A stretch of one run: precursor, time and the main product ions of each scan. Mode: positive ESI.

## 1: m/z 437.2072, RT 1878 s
303.1203 (I=100)
259.0920 (I=36)
304.1205 (I=23)
169.0500 (I=15)
107.0860 (I=13)
153.0326 (I=13)
147.0037 (I=12)
120.0884 (I=11)
418.3771 (I=11)
209.0079 (I=10)
167.0663 (I=10)
259.1370 (I=10)
264.2635 (I=10)
266.0733 (I=10)
326.0161 (I=10)
122.9726 (I=9)
124.9982 (I=9)
166.0375 (I=9)
229.0849 (I=9)
236.2976 (I=9)
238.0612 (I=9)
330.1321 (I=9)

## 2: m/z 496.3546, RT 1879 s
184.0734 (I=100)
185.0742 (I=13)
158.9675 (I=10)
254.2843 (I=10)
125.0001 (I=8)
313.2686 (I=4)
409.2829 (I=4)
98.9838 (I=3)
255.2847 (I=3)
435.1841 (I=3)
271.1825 (I=3)
167.9822 (I=3)
185.9892 (I=3)
337.2747 (I=3)
453.3686 (I=3)
110.1024 (I=2)
205.0672 (I=2)
272.2968 (I=2)
213.1134 (I=2)
127.0313 (I=2)
96.0891 (I=2)
268.3058 (I=2)

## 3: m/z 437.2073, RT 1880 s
303.1191 (I=100)
259.0943 (I=26)
304.1287 (I=25)
260.1076 (I=18)
184.0736 (I=11)
233.1178 (I=10)
229.0874 (I=10)
181.0490 (I=8)
264.2650 (I=8)
305.1288 (I=8)
151.0567 (I=8)
169.0535 (I=8)
175.0380 (I=8)
230.0862 (I=8)
337.1473 (I=8)
115.0764 (I=7)
377.1695 (I=7)
243.0131 (I=7)
199.8341 (I=7)
257.9798 (I=7)
347.2578 (I=7)

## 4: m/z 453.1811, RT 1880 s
313.2735 (I=100)
314.2750 (I=25)
239.2357 (I=14)
257.2526 (I=10)
109.1032 (I=10)
282.2790 (I=9)
111.1210 (I=7)
99.1177 (I=7)
119.0861 (I=7)
315.2724 (I=7)
351.1177 (I=6)
203.0565 (I=6)
205.1868 (I=6)
312.2614 (I=6)
151.1521 (I=6)
212.0264 (I=6)
124.0199 (I=5)
198.0563 (I=5)
203.1784 (I=5)
219.1694 (I=5)
137.1331 (I=5)
141.1668 (I=5)

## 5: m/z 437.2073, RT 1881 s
303.1188 (I=100)
259.0900 (I=31)
169.0454 (I=27)
304.1223 (I=26)
230.0861 (I=14)
237.0463 (I=14)
122.1076 (I=13)
235.1010 (I=13)
120.8936 (I=12)
93.0575 (I=11)
289.0855 (I=11)
309.1354 (I=11)
228.9476 (I=10)
263.0689 (I=10)
302.9100 (I=10)
279.2030 (I=9)
193.0409 (I=9)
202.0943 (I=9)
221.0539 (I=9)
231.0974 (I=9)
271.0252 (I=9)
229.0844 (I=8)

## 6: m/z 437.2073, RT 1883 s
303.1189 (I=100)
304.1230 (I=21)
259.0950 (I=15)
184.0681 (I=7)
124.0264 (I=6)
199.0759 (I=5)
303.0796 (I=5)
268.0778 (I=5)
237.0435 (I=4)
302.0733 (I=4)
382.2598 (I=4)
371.1624 (I=4)
117.0898 (I=4)
120.0883 (I=4)
184.8863 (I=4)
233.0995 (I=4)
305.1248 (I=4)
418.1248 (I=4)
284.2719 (I=4)
298.3118 (I=4)
419.1540 (I=4)
264.2643 (I=4)

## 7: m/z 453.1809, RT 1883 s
313.2744 (I=100)
257.2484 (I=24)
314.2754 (I=20)
109.1018 (I=19)
239.2361 (I=12)
136.1222 (I=11)
313.1155 (I=10)
283.2752 (I=10)
400.2259 (I=10)
143.1246 (I=9)
111.1165 (I=9)
115.0806 (I=9)
311.3310 (I=9)
128.9565 (I=8)
289.1414 (I=8)
95.0863 (I=8)
134.9995 (I=8)
138.0612 (I=8)
282.2762 (I=8)
337.2646 (I=8)
124.0152 (I=8)
155.1822 (I=8)

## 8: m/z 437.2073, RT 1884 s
303.1206 (I=100)
259.0943 (I=23)
304.1225 (I=19)
305.1357 (I=10)
260.0949 (I=9)
155.0040 (I=8)
435.1870 (I=8)
337.1398 (I=7)
237.0470 (I=7)
226.9606 (I=6)
102.8979 (I=5)
144.0227 (I=5)
158.9069 (I=5)
183.0285 (I=5)
285.1309 (I=5)
110.1024 (I=5)
99.9626 (I=5)
221.0534 (I=5)
229.0800 (I=5)
258.0117 (I=5)
340.9588 (I=5)
159.0021 (I=5)

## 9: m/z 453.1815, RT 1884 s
313.2731 (I=100)
314.2755 (I=24)
282.2796 (I=18)
257.2458 (I=14)
137.1322 (I=12)
311.2586 (I=10)
149.1301 (I=10)
109.0993 (I=9)
124.0164 (I=8)
183.8121 (I=8)
451.2129 (I=8)
275.1980 (I=8)
117.0878 (I=7)
312.2579 (I=7)
103.0754 (I=7)
123.1193 (I=7)
221.2289 (I=7)
293.1767 (I=7)
115.0871 (I=6)
151.1511 (I=6)
161.0922 (I=6)
217.0730 (I=6)

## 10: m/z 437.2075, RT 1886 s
303.1208 (I=100)
304.1228 (I=27)
259.0932 (I=18)
169.0460 (I=7)
157.0845 (I=7)
201.0884 (I=6)
260.0950 (I=5)
337.1429 (I=5)
149.0621 (I=4)
237.0554 (I=4)
256.7901 (I=4)
229.0842 (I=4)
170.0501 (I=4)
377.1690 (I=4)
155.0287 (I=3)
185.0595 (I=3)
425.2122 (I=3)
338.1453 (I=3)
157.0602 (I=3)
177.9220 (I=3)
232.1081 (I=3)
302.1460 (I=3)

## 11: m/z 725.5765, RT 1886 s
361.2722 (I=100)
666.4847 (I=39)
362.2764 (I=37)
437.1937 (I=33)
518.3177 (I=25)
542.4932 (I=24)
364.2602 (I=23)
667.4851 (I=18)
184.0731 (I=17)
135.1151 (I=17)
147.1218 (I=17)
279.2680 (I=15)
313.1685 (I=15)
438.1969 (I=15)
107.0830 (I=14)
146.9810 (I=14)
584.4951 (I=13)
522.2665 (I=12)
543.4951 (I=12)
109.1034 (I=11)
158.1059 (I=11)
197.1201 (I=11)

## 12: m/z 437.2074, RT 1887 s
303.1200 (I=100)
304.1269 (I=17)
259.0942 (I=13)
157.0786 (I=6)
229.0854 (I=6)
303.1604 (I=5)
135.0844 (I=4)
107.0798 (I=4)
128.9882 (I=4)
136.0828 (I=4)
148.9966 (I=4)
155.0882 (I=4)
175.0432 (I=4)
259.1339 (I=4)
303.2252 (I=4)
98.9840 (I=4)
109.1060 (I=4)
155.0387 (I=4)
181.0222 (I=4)
237.0439 (I=4)
261.1026 (I=4)
120.0906 (I=4)

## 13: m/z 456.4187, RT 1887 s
313.2723 (I=100)
144.1043 (I=42)
314.2784 (I=41)
397.3339 (I=24)
398.3304 (I=24)
123.1165 (I=17)
295.3030 (I=13)
167.1435 (I=12)
239.2412 (I=12)
282.2795 (I=12)
162.1158 (I=11)
85.0272 (I=10)
258.2474 (I=10)
194.1475 (I=9)
257.2450 (I=9)
119.0861 (I=8)
140.1176 (I=8)
199.1704 (I=8)
258.0022 (I=8)
129.0831 (I=8)
145.1011 (I=8)
133.0846 (I=8)

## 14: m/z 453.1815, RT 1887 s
313.2720 (I=100)
314.2773 (I=33)
295.2953 (I=13)
121.0992 (I=12)
311.2604 (I=12)
397.3297 (I=12)
109.1005 (I=11)
239.2401 (I=11)
282.2828 (I=11)
198.0535 (I=9)
123.1156 (I=8)
312.2509 (I=8)
150.1321 (I=7)
215.2024 (I=7)
173.0368 (I=7)
84.9441 (I=7)
170.0398 (I=7)
275.2838 (I=7)
95.0883 (I=6)
104.0831 (I=6)
111.0788 (I=6)
165.1242 (I=6)

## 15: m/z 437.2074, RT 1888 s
303.1199 (I=100)
259.0938 (I=29)
304.1224 (I=29)
226.9487 (I=8)
169.0479 (I=7)
261.1013 (I=6)
108.0531 (I=6)
305.1234 (I=6)
125.0004 (I=5)
165.0604 (I=5)
254.0608 (I=5)
320.9887 (I=5)
210.9308 (I=5)
220.0151 (I=5)
223.0689 (I=5)
260.1783 (I=5)
322.1260 (I=5)
367.2853 (I=5)
229.0842 (I=5)
97.1032 (I=4)
157.0877 (I=4)
380.3909 (I=4)

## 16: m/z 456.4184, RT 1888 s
313.2733 (I=100)
314.2793 (I=29)
397.3297 (I=25)
109.1030 (I=17)
282.2774 (I=15)
144.1021 (I=14)
398.3368 (I=13)
275.2575 (I=12)
257.2483 (I=12)
295.2969 (I=9)
360.9990 (I=7)
191.9791 (I=7)
128.1474 (I=6)
144.1278 (I=6)
394.7722 (I=6)
86.0378 (I=6)
103.0876 (I=6)
124.0177 (I=6)
129.0840 (I=6)
135.1267 (I=6)
177.9990 (I=6)
111.1166 (I=6)

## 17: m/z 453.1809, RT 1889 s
313.2739 (I=100)
314.2734 (I=25)
257.2458 (I=16)
123.1191 (I=15)
95.0852 (I=14)
109.0985 (I=11)
144.1041 (I=9)
282.2829 (I=9)
397.3333 (I=9)
311.2573 (I=8)
63.0602 (I=6)
286.1457 (I=6)
111.1187 (I=6)
155.0117 (I=5)
435.2037 (I=5)
169.0277 (I=5)
295.2912 (I=5)
309.7267 (I=5)
362.3223 (I=5)
103.0735 (I=4)
149.1132 (I=4)
235.2385 (I=4)

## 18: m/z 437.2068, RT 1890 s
303.1194 (I=100)
259.0938 (I=18)
305.1264 (I=12)
169.0470 (I=11)
304.1206 (I=11)
377.1706 (I=8)
184.1276 (I=7)
174.1449 (I=7)
323.1830 (I=7)
383.9879 (I=6)
158.0110 (I=6)
170.0269 (I=6)
194.0534 (I=6)
347.2209 (I=6)
161.1326 (I=6)
337.3270 (I=6)
108.0882 (I=5)
229.0471 (I=5)
235.2232 (I=5)
264.2636 (I=5)
303.1788 (I=5)
412.2069 (I=5)

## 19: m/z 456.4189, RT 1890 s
313.2732 (I=100)
109.1003 (I=28)
144.1019 (I=24)
314.2758 (I=23)
397.3305 (I=22)
257.2467 (I=13)
282.2751 (I=12)
239.2406 (I=12)
295.2963 (I=11)
85.0266 (I=10)
315.2772 (I=10)
119.0862 (I=10)
398.3391 (I=10)
243.2333 (I=9)
137.1332 (I=8)
283.2832 (I=8)
174.1643 (I=7)
237.2277 (I=7)
107.0840 (I=6)
198.9667 (I=6)
326.1383 (I=6)
163.1492 (I=6)

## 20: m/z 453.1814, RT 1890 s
313.2732 (I=100)
144.1008 (I=13)
314.2773 (I=13)
239.2355 (I=12)
397.3330 (I=12)
109.1020 (I=11)
282.2818 (I=10)
257.2466 (I=10)
123.1155 (I=9)
125.1322 (I=8)
85.0302 (I=7)
311.2555 (I=7)
312.3634 (I=6)
137.1341 (I=6)
283.2795 (I=5)
314.3378 (I=5)
317.1781 (I=5)
247.2464 (I=5)
275.2618 (I=5)
103.0761 (I=4)
313.2038 (I=4)
137.0238 (I=4)

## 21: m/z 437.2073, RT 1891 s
303.1184 (I=100)
304.1256 (I=20)
259.0956 (I=14)
169.0457 (I=12)
151.1130 (I=9)
157.0603 (I=9)
229.0936 (I=9)
279.0206 (I=8)
184.0767 (I=8)
261.1091 (I=8)
289.1534 (I=8)
98.9819 (I=8)
164.9965 (I=8)
185.0108 (I=8)
291.2769 (I=8)
175.0459 (I=7)
257.1152 (I=7)
198.0395 (I=7)
262.0802 (I=7)
137.1262 (I=7)
346.9764 (I=7)
321.1387 (I=6)

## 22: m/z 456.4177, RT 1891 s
313.2739 (I=100)
144.1006 (I=39)
314.2759 (I=23)
257.2453 (I=18)
397.3315 (I=14)
123.1165 (I=14)
275.2575 (I=11)
295.2996 (I=11)
398.3379 (I=10)
109.1008 (I=9)
111.0857 (I=9)
239.2423 (I=9)
95.0863 (I=9)
173.1519 (I=7)
282.2829 (I=7)
173.0238 (I=6)
126.1400 (I=6)
155.1773 (I=6)
139.1497 (I=5)
153.1335 (I=5)
181.1594 (I=5)
229.2216 (I=5)

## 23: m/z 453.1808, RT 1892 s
313.2738 (I=100)
257.2453 (I=22)
314.2751 (I=22)
109.1004 (I=19)
123.1158 (I=19)
144.1002 (I=18)
95.0868 (I=13)
239.2368 (I=10)
133.0846 (I=8)
282.2781 (I=8)
237.2216 (I=7)
113.1312 (I=7)
280.2649 (I=6)
258.2483 (I=6)
295.2952 (I=6)
311.2607 (I=5)
129.1373 (I=5)
315.2758 (I=5)
339.3199 (I=5)
177.1644 (I=5)
307.1290 (I=5)
140.1529 (I=4)

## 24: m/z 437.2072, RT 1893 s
303.1184 (I=100)
259.0957 (I=21)
98.9831 (I=18)
146.9844 (I=12)
304.1223 (I=12)
229.0877 (I=10)
239.1208 (I=10)
181.0891 (I=9)
302.8653 (I=9)
291.2566 (I=8)
159.9789 (I=8)
389.1946 (I=8)
140.9543 (I=7)
144.0681 (I=7)
156.9930 (I=7)
241.0739 (I=7)
359.2257 (I=7)
261.1010 (I=6)
184.0722 (I=5)

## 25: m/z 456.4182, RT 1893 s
313.2729 (I=100)
314.2780 (I=19)
109.1008 (I=16)
144.1038 (I=15)
257.2448 (I=14)
397.3296 (I=12)
282.2779 (I=12)
97.1001 (I=12)
239.2369 (I=10)
398.3285 (I=8)
123.1161 (I=7)
241.2437 (I=6)
95.0855 (I=6)
151.1465 (I=6)
258.2510 (I=5)
110.1045 (I=5)
125.1317 (I=5)
275.2608 (I=5)
295.2980 (I=5)
101.0609 (I=5)
104.0798 (I=5)
139.1131 (I=4)

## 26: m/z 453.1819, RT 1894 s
313.2731 (I=100)
314.2762 (I=26)
257.2496 (I=10)
95.0882 (I=9)
311.2594 (I=8)
144.1029 (I=6)
109.1017 (I=6)
397.3313 (I=6)
237.2207 (I=6)
137.1356 (I=5)
258.2545 (I=5)
295.2951 (I=5)
315.2910 (I=4)
282.2812 (I=4)
123.1160 (I=4)
313.2108 (I=4)
187.1759 (I=4)
239.2388 (I=4)
156.0776 (I=4)
155.0090 (I=3)
312.6762 (I=3)
451.1973 (I=3)

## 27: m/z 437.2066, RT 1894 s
303.1187 (I=100)
304.1208 (I=25)
169.0503 (I=20)
229.0842 (I=18)
155.0114 (I=17)
260.1013 (I=14)
116.0831 (I=12)
307.1917 (I=11)
162.9497 (I=11)
259.0922 (I=10)
404.1814 (I=10)
160.0266 (I=10)
170.1565 (I=10)
351.1960 (I=10)
367.1899 (I=10)
138.0636 (I=9)
139.0395 (I=9)
146.9820 (I=9)
189.0046 (I=9)
205.0530 (I=9)
255.1393 (I=9)
364.2548 (I=9)

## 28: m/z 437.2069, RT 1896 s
303.1181 (I=100)
221.0542 (I=23)
169.0491 (I=21)
304.1148 (I=17)
401.9224 (I=14)
121.0489 (I=13)
271.9886 (I=13)
109.1013 (I=12)
115.0743 (I=12)
200.9937 (I=12)
147.0809 (I=11)
113.0593 (I=11)
229.0771 (I=10)
260.1063 (I=10)
264.2701 (I=10)
298.3154 (I=10)
303.0833 (I=10)
305.1392 (I=10)
337.2758 (I=10)
259.0920 (I=10)
184.0710 (I=8)
434.3009 (I=7)

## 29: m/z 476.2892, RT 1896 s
313.2735 (I=100)
120.9653 (I=61)
433.2339 (I=50)
314.2792 (I=37)
164.0088 (I=35)
337.2701 (I=26)
195.0016 (I=18)
145.9966 (I=14)
104.1076 (I=10)
257.2494 (I=10)
437.2010 (I=8)
184.0699 (I=7)
123.1156 (I=7)
434.2400 (I=7)
204.9677 (I=6)
122.0265 (I=6)
96.0891 (I=5)
138.0076 (I=5)
153.1310 (I=5)
193.9924 (I=5)
377.2197 (I=5)
415.2209 (I=5)

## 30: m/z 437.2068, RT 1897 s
303.1200 (I=100)
419.4881 (I=24)
323.0900 (I=21)
307.2265 (I=20)
121.0992 (I=20)
137.0889 (I=20)
149.1010 (I=20)
435.3006 (I=20)
189.8939 (I=19)
225.9494 (I=19)
270.0052 (I=19)
371.2124 (I=19)
428.2802 (I=19)
107.0860 (I=18)
135.0527 (I=17)
162.0956 (I=17)
200.1434 (I=17)
341.2792 (I=17)
418.2227 (I=17)
135.1174 (I=16)
189.1659 (I=16)
259.0926 (I=16)

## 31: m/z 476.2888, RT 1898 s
313.2733 (I=100)
120.9652 (I=56)
314.2777 (I=27)
164.0064 (I=25)
433.2325 (I=24)
195.0006 (I=20)
339.2889 (I=14)
239.2365 (I=12)
434.2385 (I=10)
415.2186 (I=10)
338.2778 (I=8)
257.2451 (I=8)
337.2759 (I=7)
335.2520 (I=7)
137.1295 (I=6)
146.0002 (I=6)
315.2790 (I=6)
258.2525 (I=6)
435.2478 (I=5)
164.0784 (I=5)
207.1938 (I=4)
122.9748 (I=4)

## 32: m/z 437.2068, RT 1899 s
303.1197 (I=100)
184.0709 (I=53)
304.1337 (I=49)
146.9790 (I=37)
163.0156 (I=31)
55.9861 (I=30)
124.9981 (I=30)
183.1711 (I=30)
194.9461 (I=30)
241.2095 (I=28)
97.9533 (I=27)
133.1006 (I=27)
229.0830 (I=26)
244.0151 (I=26)
264.2700 (I=26)
109.1054 (I=25)
129.0763 (I=25)
140.0799 (I=25)
209.1155 (I=25)
273.9889 (I=25)
379.2417 (I=25)
107.0839 (I=23)

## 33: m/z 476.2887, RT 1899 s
313.2725 (I=100)
120.9658 (I=51)
433.2331 (I=34)
314.2747 (I=31)
164.0096 (I=30)
195.0040 (I=21)
337.2736 (I=16)
339.2910 (I=11)
123.1165 (I=11)
257.2526 (I=10)
240.2348 (I=8)
239.2377 (I=7)
315.2745 (I=7)
145.9980 (I=7)
434.2373 (I=7)
306.2825 (I=6)
331.2709 (I=6)
159.1359 (I=6)
340.3129 (I=6)
179.1227 (I=5)
240.0962 (I=5)
416.1475 (I=5)

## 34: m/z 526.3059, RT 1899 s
363.2877 (I=100)
120.9662 (I=64)
164.0085 (I=55)
483.2455 (I=48)
364.2902 (I=33)
385.2715 (I=28)
339.2887 (I=18)
386.2740 (I=13)
484.2489 (I=11)
107.0859 (I=10)
365.3021 (I=9)
121.1042 (I=8)
198.9750 (I=8)
131.0853 (I=8)
341.3007 (I=8)
145.9963 (I=8)
387.2906 (I=7)
361.2660 (I=7)
469.2631 (I=7)
119.0861 (I=6)
191.1809 (I=6)
106.0475 (I=6)

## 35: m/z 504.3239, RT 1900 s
363.2892 (I=100)
364.2908 (I=26)
121.1012 (I=10)
437.1903 (I=10)
133.1005 (I=8)
163.1500 (I=8)
123.1170 (I=7)
95.0857 (I=7)
109.1035 (I=7)
184.0720 (I=7)
107.0863 (I=6)
135.1172 (I=6)
365.2989 (I=5)
161.1313 (I=5)
104.1062 (I=4)
332.2967 (I=4)
173.1320 (I=4)
122.1033 (I=4)
189.1598 (I=4)
339.2909 (I=4)
203.1776 (I=3)
361.2751 (I=3)

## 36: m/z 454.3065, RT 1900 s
313.2742 (I=100)
257.2468 (I=22)
314.2762 (I=21)
239.2375 (I=9)
282.2788 (I=8)
109.1003 (I=8)
95.0856 (I=6)
97.1018 (I=5)
131.1058 (I=5)
258.2476 (I=4)
123.1158 (I=4)
103.0775 (I=4)
221.2265 (I=3)
141.1620 (I=3)
283.2758 (I=3)
315.2810 (I=3)
98.9839 (I=3)
295.2944 (I=3)
173.1509 (I=3)
284.2855 (I=3)
153.1310 (I=3)
221.1163 (I=3)

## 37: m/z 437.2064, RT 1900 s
303.1187 (I=100)
169.0455 (I=35)
259.0880 (I=33)
184.0727 (I=20)
221.0542 (I=19)
226.1646 (I=14)
285.1913 (I=14)
199.1602 (I=13)
302.3499 (I=13)
241.1818 (I=13)
236.0532 (I=12)
377.2274 (I=12)
123.1160 (I=11)
139.0395 (I=11)
151.0738 (I=11)
312.2896 (I=11)
321.1380 (I=10)
304.1267 (I=7)

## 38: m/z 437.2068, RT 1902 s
303.1195 (I=100)
304.1192 (I=22)
259.0852 (I=20)
121.0664 (I=13)
169.0450 (I=13)
200.0675 (I=13)
121.0402 (I=12)
184.0753 (I=12)
264.2668 (I=12)
301.1102 (I=12)
115.0743 (I=11)
321.1419 (I=11)
146.9841 (I=11)
379.2922 (I=11)
204.9563 (I=10)
221.0631 (I=10)
230.9495 (I=10)
285.8296 (I=10)
303.9942 (I=10)
418.2389 (I=10)
203.0437 (I=9)
434.3140 (I=8)

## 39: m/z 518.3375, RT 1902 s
146.9823 (I=100)
313.2729 (I=87)
459.2487 (I=63)
314.2795 (I=19)
104.1077 (I=10)
460.2555 (I=10)
184.0733 (I=9)
335.2509 (I=6)
257.2505 (I=5)
258.2468 (I=5)
123.1172 (I=4)
315.2766 (I=4)
148.9853 (I=4)
240.0993 (I=4)
239.2362 (I=4)
164.9922 (I=4)
133.0616 (I=3)
137.1285 (I=3)
221.2464 (I=3)
461.2125 (I=3)
109.0992 (I=3)
147.9827 (I=3)

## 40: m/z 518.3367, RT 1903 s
146.9816 (I=100)
313.2743 (I=93)
459.2477 (I=47)
314.2768 (I=19)
460.2465 (I=16)
184.0744 (I=16)
104.1081 (I=12)
257.2445 (I=6)
147.9870 (I=5)
164.9955 (I=4)
335.2546 (I=4)
239.2375 (I=4)
189.0892 (I=3)
437.2089 (I=3)
111.1165 (I=3)
265.0364 (I=3)
265.1562 (I=3)
109.1023 (I=3)
205.0956 (I=3)
99.0879 (I=3)
181.1559 (I=3)
101.0608 (I=2)

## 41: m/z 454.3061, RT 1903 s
313.2722 (I=100)
314.2748 (I=27)
282.2792 (I=22)
123.1166 (I=16)
155.0079 (I=13)
151.1482 (I=11)
109.0989 (I=10)
451.2077 (I=10)
257.2446 (I=9)
95.0854 (I=8)
111.1165 (I=7)
239.2338 (I=6)
133.0858 (I=6)
174.1604 (I=6)
221.2404 (I=6)
144.1077 (I=5)
319.2241 (I=5)
184.0654 (I=5)
201.1853 (I=5)
149.0718 (I=5)
218.1169 (I=5)
340.1661 (I=5)

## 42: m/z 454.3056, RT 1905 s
313.2746 (I=100)
314.2796 (I=35)
282.2779 (I=20)
109.1040 (I=15)
315.2786 (I=14)
257.2467 (I=13)
124.0147 (I=11)
103.0774 (I=10)
239.2331 (I=9)
95.0857 (I=8)
142.0302 (I=7)
381.1878 (I=7)
182.1554 (I=7)
258.2469 (I=7)
97.1019 (I=7)
123.1132 (I=7)
149.1277 (I=7)
166.0861 (I=7)
336.0135 (I=7)
137.1331 (I=6)
195.0044 (I=6)
221.2345 (I=6)

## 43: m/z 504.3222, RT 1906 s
363.2888 (I=100)
95.0845 (I=17)
364.2909 (I=17)
437.1962 (I=17)
121.0636 (I=14)
107.0854 (I=13)
205.0703 (I=13)
164.0112 (I=12)
121.1007 (I=12)
275.1447 (I=12)
276.1431 (I=11)
289.2480 (I=9)
339.2881 (I=9)
295.1519 (I=9)
293.1519 (I=8)
104.1063 (I=8)
133.1006 (I=8)
438.1971 (I=8)
179.0867 (I=7)
120.9664 (I=7)
161.1250 (I=7)
313.1591 (I=6)

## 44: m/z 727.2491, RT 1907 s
361.2733 (I=100)
666.4854 (I=79)
279.2686 (I=59)
362.2760 (I=48)
184.0766 (I=45)
364.2641 (I=42)
269.2263 (I=36)
667.4841 (I=34)
542.4878 (I=32)
365.2663 (I=30)
725.5549 (I=30)
543.4974 (I=29)
415.1948 (I=28)
161.1334 (I=28)
364.3002 (I=25)
108.0841 (I=24)
109.0999 (I=22)
123.0807 (I=20)
133.1144 (I=20)
416.1922 (I=20)
120.0862 (I=18)
175.1090 (I=17)

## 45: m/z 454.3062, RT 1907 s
313.2748 (I=100)
314.2744 (I=46)
216.0637 (I=14)
109.1032 (I=13)
283.2842 (I=12)
316.2793 (I=10)
155.0099 (I=9)
214.1944 (I=9)
177.1326 (I=9)
282.2756 (I=9)
185.1524 (I=8)
144.1015 (I=8)
147.1194 (I=8)
257.2434 (I=8)
103.0754 (I=7)
156.0105 (I=7)
285.2517 (I=7)
452.2940 (I=7)
95.0880 (I=7)
127.1478 (I=7)
174.9117 (I=7)
221.2244 (I=7)

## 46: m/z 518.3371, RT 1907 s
146.9818 (I=100)
313.2733 (I=93)
459.2480 (I=53)
314.2779 (I=24)
460.2560 (I=16)
104.1072 (I=14)
184.0722 (I=9)
147.9866 (I=8)
257.2490 (I=7)
95.0861 (I=7)
105.1099 (I=7)
164.9930 (I=6)
239.2350 (I=5)
258.2477 (I=5)
256.0037 (I=4)
312.8308 (I=4)
276.1288 (I=4)
335.2569 (I=4)
259.1466 (I=3)
240.1024 (I=3)
118.0168 (I=3)
311.2960 (I=3)

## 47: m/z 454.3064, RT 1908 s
313.2741 (I=100)
314.2780 (I=31)
95.0841 (I=27)
98.9839 (I=17)
282.2803 (I=12)
315.2766 (I=12)
239.2452 (I=10)
90.8727 (I=8)
124.0132 (I=8)
184.0761 (I=8)
132.0567 (I=8)
97.1012 (I=7)
186.1510 (I=7)
216.0814 (I=7)
238.2299 (I=7)
313.2052 (I=7)
173.0217 (I=7)
201.1702 (I=7)
205.0274 (I=7)
209.0781 (I=7)
280.1307 (I=7)
283.2827 (I=7)

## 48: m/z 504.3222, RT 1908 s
363.2877 (I=100)
339.2889 (I=38)
203.1812 (I=29)
364.2908 (I=29)
293.1524 (I=23)
109.1020 (I=21)
184.0692 (I=16)
119.0854 (I=15)
295.1646 (I=15)
105.0691 (I=15)
121.0993 (I=15)
437.1943 (I=15)
135.1168 (I=14)
313.2757 (I=14)
179.0852 (I=13)
191.1750 (I=13)
266.1608 (I=13)
95.0853 (I=12)
216.0589 (I=12)
123.0851 (I=11)
164.0102 (I=11)
240.1119 (I=11)

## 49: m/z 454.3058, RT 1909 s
313.2729 (I=100)
314.2770 (I=19)
315.2858 (I=10)
282.2791 (I=10)
257.2515 (I=7)
103.0734 (I=7)
117.0964 (I=6)
140.0823 (I=6)
181.0864 (I=6)
186.1591 (I=6)
219.2063 (I=6)
98.9811 (I=6)
167.0818 (I=6)
239.2294 (I=6)
113.1417 (I=6)
155.0067 (I=6)
173.0133 (I=6)
289.0722 (I=6)
119.0883 (I=5)
135.0805 (I=5)
241.2498 (I=5)
174.0845 (I=5)

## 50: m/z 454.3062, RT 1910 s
313.2737 (I=100)
282.2796 (I=23)
314.2759 (I=23)
257.2421 (I=14)
155.0091 (I=13)
251.1191 (I=9)
151.1472 (I=9)
90.0653 (I=8)
106.0025 (I=7)
282.3246 (I=7)
95.0853 (I=7)
111.1228 (I=7)
124.0177 (I=7)
173.0159 (I=7)
93.0749 (I=7)
139.1521 (I=7)
141.1644 (I=7)
205.9194 (I=7)
109.0990 (I=6)
123.1182 (I=6)
147.0881 (I=6)
257.1534 (I=6)

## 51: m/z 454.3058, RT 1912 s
313.2731 (I=100)
314.2744 (I=27)
282.2785 (I=17)
95.0842 (I=10)
315.2830 (I=8)
109.1036 (I=5)
173.0234 (I=5)
221.9300 (I=5)
240.2472 (I=5)
198.0524 (I=4)
393.2488 (I=4)
117.0878 (I=4)
155.0096 (I=4)
221.2257 (I=4)
275.2574 (I=4)
283.2828 (I=4)
123.1160 (I=4)
198.0731 (I=4)
216.0563 (I=4)
239.2622 (I=4)
395.2265 (I=4)
135.1151 (I=4)

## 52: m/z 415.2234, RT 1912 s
119.0860 (I=100)
107.0851 (I=22)
120.0887 (I=19)
135.0824 (I=10)
244.0401 (I=7)
130.0925 (I=7)
124.9959 (I=6)
104.0656 (I=6)
256.9494 (I=5)
92.0630 (I=5)
105.0671 (I=5)
129.0876 (I=5)
78.8742 (I=5)
129.0537 (I=5)
136.0802 (I=5)
369.2538 (I=5)
201.0022 (I=5)
172.9505 (I=5)
97.0973 (I=4)
133.0639 (I=4)
149.1277 (I=4)
261.1315 (I=4)

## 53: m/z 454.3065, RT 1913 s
313.2742 (I=100)
314.2768 (I=23)
282.2789 (I=18)
283.2863 (I=9)
173.0238 (I=7)
239.2373 (I=6)
155.0125 (I=5)
137.1355 (I=5)
245.1782 (I=4)
124.0133 (I=4)
95.0866 (I=4)
126.0897 (I=4)
153.0548 (I=4)
97.0993 (I=3)
109.0994 (I=3)
127.1501 (I=3)
172.1671 (I=3)
216.0616 (I=3)
261.1348 (I=3)
315.2726 (I=3)
384.2139 (I=3)
403.2548 (I=3)

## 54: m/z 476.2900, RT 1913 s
433.2321 (I=100)
313.2736 (I=44)
195.0024 (I=39)
339.2861 (I=26)
434.2349 (I=26)
337.2756 (I=21)
314.2730 (I=18)
415.2239 (I=18)
120.9670 (I=16)
353.2633 (I=10)
153.1244 (I=8)
338.2753 (I=8)
241.0307 (I=8)
184.0791 (I=8)
163.1096 (I=7)
335.2585 (I=7)
177.1671 (I=7)
180.9608 (I=6)
167.1461 (I=6)
176.9918 (I=6)
336.2689 (I=6)
421.2450 (I=6)

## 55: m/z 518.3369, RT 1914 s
459.2472 (I=100)
104.1084 (I=94)
146.9815 (I=71)
184.0717 (I=33)
313.2720 (I=32)
177.1132 (I=16)
314.2801 (I=14)
132.0111 (I=12)
415.2155 (I=12)
76.0173 (I=9)
313.2038 (I=9)
86.0968 (I=9)
184.1384 (I=9)
221.1518 (I=9)
239.2315 (I=9)
133.0823 (I=8)
152.8851 (I=8)
179.1174 (I=8)
317.2029 (I=8)
359.1994 (I=8)
391.1857 (I=8)
462.2593 (I=8)

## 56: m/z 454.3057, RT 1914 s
313.2737 (I=100)
314.2785 (I=20)
282.2795 (I=15)
257.2467 (I=8)
198.0544 (I=6)
315.2780 (I=5)
109.1023 (I=5)
123.1170 (I=5)
155.0106 (I=4)
95.0842 (I=4)
239.2319 (I=4)
173.0232 (I=3)
111.0223 (I=3)
137.1366 (I=3)
216.0671 (I=3)
154.9101 (I=3)
131.1082 (I=3)
313.1406 (I=3)
98.9830 (I=2)
111.1166 (I=2)
142.0268 (I=2)
96.0911 (I=2)

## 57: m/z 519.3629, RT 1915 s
459.2499 (I=100)
104.1069 (I=100)
146.9812 (I=65)
313.2756 (I=51)
184.0728 (I=41)
460.2534 (I=25)
125.0001 (I=22)
105.1090 (I=16)
314.2765 (I=14)
457.1656 (I=13)
233.1423 (I=11)
316.1629 (I=11)
147.9901 (I=11)
239.2425 (I=10)
314.3274 (I=10)
316.1877 (I=10)
289.1569 (I=9)
459.1700 (I=9)
171.1175 (I=9)
181.0919 (I=9)
198.9553 (I=9)
262.2509 (I=9)

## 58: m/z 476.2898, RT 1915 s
433.2325 (I=100)
313.2742 (I=75)
434.2357 (I=51)
415.2250 (I=34)
353.2644 (I=22)
195.0011 (I=21)
337.2756 (I=17)
339.2855 (I=16)
149.1351 (I=13)
435.2407 (I=12)
176.9886 (I=11)
145.9941 (I=10)
223.0601 (I=10)
120.9663 (I=9)
237.2248 (I=9)
314.2768 (I=9)
123.1130 (I=8)
257.2472 (I=8)
265.2532 (I=8)
291.0295 (I=7)
145.9283 (I=7)
285.2151 (I=7)

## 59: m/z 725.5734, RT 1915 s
361.2744 (I=100)
362.2763 (I=54)
666.4823 (I=51)
667.4885 (I=34)
542.4890 (I=34)
364.2646 (I=33)
146.9810 (I=32)
184.0728 (I=25)
363.2824 (I=25)
584.5100 (I=18)
438.2979 (I=16)
129.0538 (I=14)
203.1776 (I=14)
668.4771 (I=14)
725.5631 (I=14)
520.3318 (I=12)
109.0661 (I=12)
437.2020 (I=11)
235.1837 (I=11)
97.1041 (I=10)
109.1035 (I=10)
518.3260 (I=10)

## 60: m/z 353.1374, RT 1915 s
184.0723 (I=100)
264.2692 (I=67)
256.0039 (I=61)
265.2721 (I=31)
258.0065 (I=24)
258.0021 (I=23)
174.0947 (I=19)
200.1070 (I=16)
185.0778 (I=14)
113.0742 (I=14)
186.0763 (I=13)
202.0777 (I=13)
257.0038 (I=13)
203.0935 (I=13)
131.0877 (I=12)
256.2646 (I=11)
331.3002 (I=11)
336.1483 (I=11)
348.1870 (I=11)
347.1692 (I=10)
148.0757 (I=9)
252.1095 (I=9)

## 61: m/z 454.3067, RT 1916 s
313.2733 (I=100)
314.2761 (I=34)
282.2787 (I=17)
315.2844 (I=7)
283.2859 (I=6)
109.1001 (I=5)
95.0859 (I=4)
257.2497 (I=3)
173.0196 (I=3)
451.2086 (I=3)
124.0196 (I=3)
213.8224 (I=2)
198.0552 (I=2)
295.2743 (I=2)
312.6624 (I=2)
155.0088 (I=2)
209.0698 (I=2)
115.0787 (I=2)
239.2375 (I=2)
362.2469 (I=2)
160.1450 (I=2)

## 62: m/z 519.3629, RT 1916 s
459.2484 (I=100)
104.1068 (I=75)
146.9823 (I=55)
460.2530 (I=45)
313.2726 (I=41)
184.0744 (I=33)
461.2433 (I=12)
458.8293 (I=10)
459.4257 (I=9)
185.0874 (I=9)
242.0845 (I=8)
381.2000 (I=8)
415.2239 (I=8)
215.9966 (I=7)
340.2914 (I=7)
177.0932 (I=7)
339.2726 (I=7)
107.0861 (I=7)
147.9863 (I=7)
240.0688 (I=7)
240.0934 (I=7)
379.1571 (I=7)

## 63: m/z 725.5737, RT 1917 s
361.2746 (I=100)
542.4906 (I=48)
362.2752 (I=36)
666.4787 (I=36)
667.4816 (I=22)
117.0692 (I=18)
364.2636 (I=18)
184.0720 (I=18)
199.1520 (I=18)
269.2276 (I=17)
287.2307 (I=16)
203.1806 (I=15)
441.2386 (I=15)
131.0823 (I=14)
226.9534 (I=13)
361.1088 (I=13)
280.2675 (I=12)
668.5002 (I=12)
149.1327 (I=12)
207.1396 (I=11)
279.2695 (I=11)
129.0556 (I=11)

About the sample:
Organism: Homo sapiens
Acquired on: maXis
Study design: Sputum samples from people with cystic fibrosis are compared with samples from non-CF (healthy) individuals by LC-MS/MS on a maXis instrument. The design supports a comparison of disease groups.
Sample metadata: method: maXis instrument, HPLC; material: sputum; clinical group: cystic fibrosis
Project: CF sputum HPLC CF v non-CF maxis
